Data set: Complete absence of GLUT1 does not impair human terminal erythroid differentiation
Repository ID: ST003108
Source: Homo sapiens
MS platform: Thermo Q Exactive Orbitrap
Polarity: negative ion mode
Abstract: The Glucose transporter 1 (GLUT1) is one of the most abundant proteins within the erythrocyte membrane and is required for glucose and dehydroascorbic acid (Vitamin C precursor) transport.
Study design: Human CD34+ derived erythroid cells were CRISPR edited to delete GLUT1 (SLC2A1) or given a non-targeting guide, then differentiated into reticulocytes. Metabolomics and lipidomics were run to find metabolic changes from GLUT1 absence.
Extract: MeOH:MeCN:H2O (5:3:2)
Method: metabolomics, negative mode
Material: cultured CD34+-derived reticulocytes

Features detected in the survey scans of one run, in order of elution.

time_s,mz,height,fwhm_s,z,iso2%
4,894.1550,1.6e3,4,-,-
4,126.9036,2.1e3,15,-,-
5,162.9668,7.9e3,3,-,-
5,168.9882,1.9e3,6,-,-
5,155.1065,1.9e3,2,-,-
5,142.0189,1.5e3,9,-,-
7,230.9856,1.8e3,8,-,-
7,138.8886,1.7e3,3,-,-
7,113.9875,2.0e3,4,-,-
7,156.9896,1.9e3,6,-,-
7,128.9581,1.6e3,9,-,-
7,97.0391,1.6e3,23,-,-
7,155.0449,1.5e3,4,-,-
7,206.9439,1.5e3,13,-,-
7,173.9938,1.4e3,7,-,-
8,146.9373,1.6e4,2,-,-
8,98.0106,1.6e3,4,-,-
9,116.9629,4.7e3,4,-,-
9,199.0967,1.8e3,12,-,-
9,189.0064,1.5e3,9,-,-
10,240.0634,2.4e3,5,-,-
10,146.9373,2.0e4,3,-,-
11,118.9421,4.2e3,2,-,-
11,730.1785,2.4e3,9,-,-
11,445.0846,1.8e3,19,-,-
12,80.0000,3.1e3,5,-,-
13,134.9716,5.6e3,2,-,-
13,87.9237,2.3e3,15,-,-
13,230.8684,1.6e3,20,-,-
13,146.9373,2.6e4,5,-,-
13,202.9640,2.6e3,21,-,-
13,172.9734,1.9e3,25,-,-
14,171.9458,5.4e3,20,-,-
14,150.0006,3.1e3,12,-,-
14,132.8665,2.2e3,8,-,-
14,581.1400,2.2e3,10,-,-
15,731.1768,1.7e3,16,-,-
15,141.0544,1.5e3,7,-,-
15,387.0970,1.5e3,8,-,-
15,641.1262,1.6e3,10,-,-
